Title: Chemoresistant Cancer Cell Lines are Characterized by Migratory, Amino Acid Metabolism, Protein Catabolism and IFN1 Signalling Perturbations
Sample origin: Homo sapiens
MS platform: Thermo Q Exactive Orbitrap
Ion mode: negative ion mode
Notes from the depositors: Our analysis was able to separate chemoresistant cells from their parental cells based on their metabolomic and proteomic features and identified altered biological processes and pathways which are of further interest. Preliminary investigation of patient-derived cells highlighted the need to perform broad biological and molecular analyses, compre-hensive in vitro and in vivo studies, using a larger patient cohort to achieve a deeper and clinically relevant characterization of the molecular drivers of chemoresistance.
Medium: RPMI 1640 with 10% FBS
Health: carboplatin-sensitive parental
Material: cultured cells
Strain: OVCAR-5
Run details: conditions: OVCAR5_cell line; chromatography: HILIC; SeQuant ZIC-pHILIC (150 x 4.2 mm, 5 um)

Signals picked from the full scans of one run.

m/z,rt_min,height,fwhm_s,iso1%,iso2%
244.0587,14.58,4.8e5,20,-,-
222.9152,14.58,3.6e5,24,-,-
284.9828,14.58,2.5e5,15,-,-
516.7831,14.59,9.2e5,18,-,-
558.7741,14.59,3.7e5,16,-,-
622.7486,14.59,3.3e5,19,-,-
387.8160,14.59,2.4e5,13,-,-
414.8144,14.61,3.5e5,18,-,-
116.9512,14.61,2.8e5,17,-,-
682.7046,14.61,2.5e5,7,-,-
128.0323,14.62,3.3e5,6,-,-
346.8454,14.64,1.6e6,19,-,-
145.9988,14.64,6.8e5,15,-,-
218.0341,14.64,6.6e5,31,-,-
96.9610,14.64,2.9e5,15,-,-
136.8800,14.64,2.4e5,5,-,-
172.0224,14.64,2.3e5,8,-,-
197.8076,14.65,1.6e6,4,-,-
195.8106,14.65,1.3e6,4,-,-
199.8046,14.65,8.9e5,4,-,-
162.8389,14.65,8.1e5,4,-,-
160.8416,14.65,6.6e5,4,-,-
134.8823,14.65,6.4e5,6,-,-
132.8847,14.65,5.3e5,7,-,-
263.1342,14.65,3.4e5,37,-,-
96.9806,14.65,3.2e5,6,-,-
616.7328,14.65,2.9e5,17,-,-
388.8150,14.65,2.5e5,7,-,-
284.0535,14.65,2.5e5,10,-,-
97.9730,14.67,7.9e5,46,-,-
556.7769,14.67,4.3e5,21,-,-
393.7914,14.67,3.9e5,16,-,-
418.7512,14.67,2.9e5,11,-,-
495.7486,14.67,2.8e5,6,-,-
614.7347,14.67,2.8e5,15,-,-
512.7665,14.67,2.7e5,18,-,-
624.7462,14.67,2.4e5,15,-,-
417.7937,14.67,2.3e5,13,-,-
300.0485,14.68,4.7e5,12,-,-
416.7953,14.68,3.8e5,15,-,-
383.8094,14.68,3.2e5,13,-,-
475.7524,14.68,3.1e5,9,-,-
175.0243,14.68,2.7e5,12,-,-
284.8715,14.68,2.6e5,15,-,-
566.7294,14.70,3.3e5,20,-,-
506.7536,14.70,2.8e5,17,-,-
436.7917,14.71,3.2e5,9,-,-
413.7873,14.73,3.0e5,13,-,-
168.0427,14.73,2.9e5,21,-,-
96.9630,14.74,4.5e5,14,-,-
392.7924,14.74,3.9e5,18,-,-
369.7882,14.74,3.0e5,10,-,-
600.6402,14.74,2.8e5,18,-,-
210.0283,14.74,2.7e5,21,-,-
412.7898,14.74,2.6e5,16,-,-
389.7841,14.74,2.6e5,11,-,-
115.0397,14.76,2.6e5,7,-,-
588.6905,14.77,5.2e5,15,-,-
92.9228,14.77,5.1e5,14,-,-
582.6755,14.77,2.9e5,7,-,-
445.7745,14.77,2.6e5,15,-,-
130.9569,14.77,2.6e5,14,-,-
158.9373,14.77,2.5e5,19,-,-
500.6344,14.77,2.5e5,8,-,-
432.7234,14.79,5.1e5,39,-,-
96.9756,14.79,4.8e5,7,-,-
534.6694,14.79,3.8e5,17,-,-
442.6769,14.79,3.2e5,13,-,-
528.6766,14.79,2.9e5,14,-,-
524.7175,14.79,2.4e5,14,-,-
272.7947,14.80,1.8e6,28,-,-
328.7560,14.80,1.1e6,28,-,-
550.6379,14.80,6.0e5,25,-,-
330.7533,14.80,5.6e5,24,-,-
376.7617,14.80,5.0e5,34,-,-
444.6733,14.80,3.5e5,22,-,-
452.7485,14.80,3.2e5,11,-,-
638.6353,14.80,2.7e5,9,-,-
132.9253,14.80,2.7e5,5,-,-
296.8241,14.80,2.6e5,16,-,-
502.6318,14.80,2.5e5,13,-,-
324.7620,14.82,7.8e5,27,-,-
384.7178,14.82,4.5e5,25,-,-
494.6757,14.82,3.5e5,11,-,-
427.7471,14.82,3.3e5,8,-,-
484.7232,14.82,3.0e5,25,-,-
654.6057,14.82,2.9e5,8,-,-
398.7670,14.82,2.5e5,8,-,-
515.7787,14.83,3.4e5,10,-,-
488.6859,14.83,2.9e5,12,-,-
132.9250,14.83,2.9e5,7,-,-
656.6016,14.83,2.6e5,11,-,-
272.8422,14.85,1.7e6,34,-,-
197.8077,14.85,1.6e6,5,-,-
270.8453,14.85,1.5e6,37,-,-
398.8398,14.85,1.0e6,33,-,-
195.8106,14.85,8.7e5,5,-,-
451.8621,14.85,3.3e5,12,-,-
388.7117,14.85,3.2e5,14,-,-
326.7589,14.86,1.6e6,28,-,-
237.1259,14.86,9.8e5,39,-,-
391.9057,14.86,7.5e5,15,-,-
429.9014,14.86,6.5e5,15,-,-
132.8779,14.86,5.4e5,25,-,-
366.7514,14.86,4.8e5,27,-,-
386.7149,14.86,4.5e5,18,-,-
509.8202,14.86,3.6e5,15,-,-
368.7488,14.86,3.3e5,17,-,-
343.8999,14.88,2.7e6,13,8,36
263.9596,14.88,1.7e6,12,-,-
145.0616,14.88,1.4e6,12,-,-
403.8558,14.88,8.1e5,13,-,-
156.8775,14.88,6.9e5,32,-,-
517.7767,14.88,5.2e5,14,-,-
147.0430,14.88,4.9e5,15,-,-
548.6408,14.88,4.6e5,25,-,-
592.8765,14.88,4.5e5,6,-,-
146.0300,14.88,4.0e5,5,-,-
258.0592,14.88,3.4e5,10,-,-
549.8134,14.88,3.3e5,8,-,-
683.6954,14.88,3.2e5,7,-,-
228.9867,14.88,3.0e5,7,-,-
484.6662,14.88,3.0e5,16,-,-
464.2973,14.88,2.6e5,7,-,-
180.9042,14.88,2.3e5,21,-,-
341.9030,14.89,2.6e6,13,-,-
112.9854,14.89,1.7e6,41,-,-
126.9978,14.89,1.5e6,41,-,-
321.9182,14.89,9.7e5,11,-,-
417.0028,14.89,7.2e5,9,-,-
333.9476,14.89,5.9e5,14,-,-
623.7407,14.89,4.1e5,15,-,-
168.0201,14.89,3.3e5,13,-,-
635.6897,14.89,3.2e5,5,-,-
214.8944,14.89,2.5e5,14,-,-
236.8656,14.91,1.7e6,35,-,-
234.8686,14.91,1.7e6,37,-,-
152.0593,14.91,1.3e6,11,-,-
507.8229,14.91,1.0e6,12,-,-
474.9616,14.91,9.6e5,7,-,-
499.8103,14.91,8.5e5,9,-,-
92.9247,14.91,8.4e5,25,-,-
532.9203,14.91,6.6e5,9,-,-
534.9170,14.91,6.3e5,9,-,-
476.9590,14.91,5.7e5,9,-,-
459.8183,14.91,5.7e5,11,-,-
131.0348,14.91,4.9e5,22,-,-
590.8792,14.91,4.5e5,7,-,-
452.9802,14.91,4.5e5,9,-,-
567.7787,14.91,4.4e5,12,-,-
563.7861,14.91,4.3e5,15,-,-
497.8127,14.91,4.3e5,13,-,-
96.9787,14.91,4.3e5,25,-,-
559.7672,14.91,4.2e5,14,-,-
557.7684,14.91,4.0e5,9,-,-
323.9167,14.91,3.9e5,13,-,-
625.7372,14.91,3.9e5,12,-,-
132.8820,14.91,3.9e5,24,-,-
457.8211,14.91,3.8e5,8,-,-
152.0723,14.91,3.8e5,12,-,-
553.8315,14.91,3.7e5,12,-,-
200.8793,14.91,3.1e5,15,-,-
199.1337,14.91,2.8e5,19,-,-
214.8731,14.91,2.6e5,27,-,-
265.9784,14.93,2.0e6,13,-,-
315.0804,14.93,2.0e6,8,-,-
129.0555,14.93,1.8e6,35,-,-
401.8585,14.93,1.6e6,12,-,-
337.0623,14.93,1.5e6,7,-,-
313.9843,14.93,1.3e6,13,-,-
389.9087,14.93,1.3e6,13,-,-
399.8616,14.93,1.2e6,10,-,-
447.8673,14.93,1.1e6,10,-,-
231.9993,14.93,1.0e6,13,-,-
319.9210,14.93,1.0e6,10,-,-
359.0441,14.93,1.0e6,8,-,-
505.8258,14.93,9.3e5,12,-,-
441.8516,14.93,7.6e5,14,-,-
449.8649,14.93,7.1e5,15,-,-
437.9142,14.93,6.7e5,12,-,-
287.9390,14.93,6.7e5,11,-,-
565.7821,14.93,6.5e5,13,-,-
439.8545,14.93,6.0e5,12,-,-
489.8573,14.93,5.2e5,12,-,-
395.0206,14.93,4.6e5,7,-,-
495.8731,14.93,4.3e5,15,-,-
547.8163,14.93,4.1e5,15,-,-
454.9770,14.93,3.8e5,8,-,-
265.9570,14.93,3.4e5,9,-,-
206.9396,14.93,3.2e5,11,-,-
119.0348,14.93,3.0e5,15,-,-
543.8011,14.93,2.3e5,6,-,-
331.9500,14.94,1.6e6,14,-,-
381.8955,14.94,1.2e6,12,-,-
383.8922,14.94,9.1e5,12,-,-
196.0223,14.94,8.8e5,13,-,-
267.9758,14.94,7.9e5,11,-,-
238.8633,14.94,6.1e5,33,-,-
325.9342,14.94,6.0e5,12,-,-
146.0247,14.94,5.9e5,8,-,-
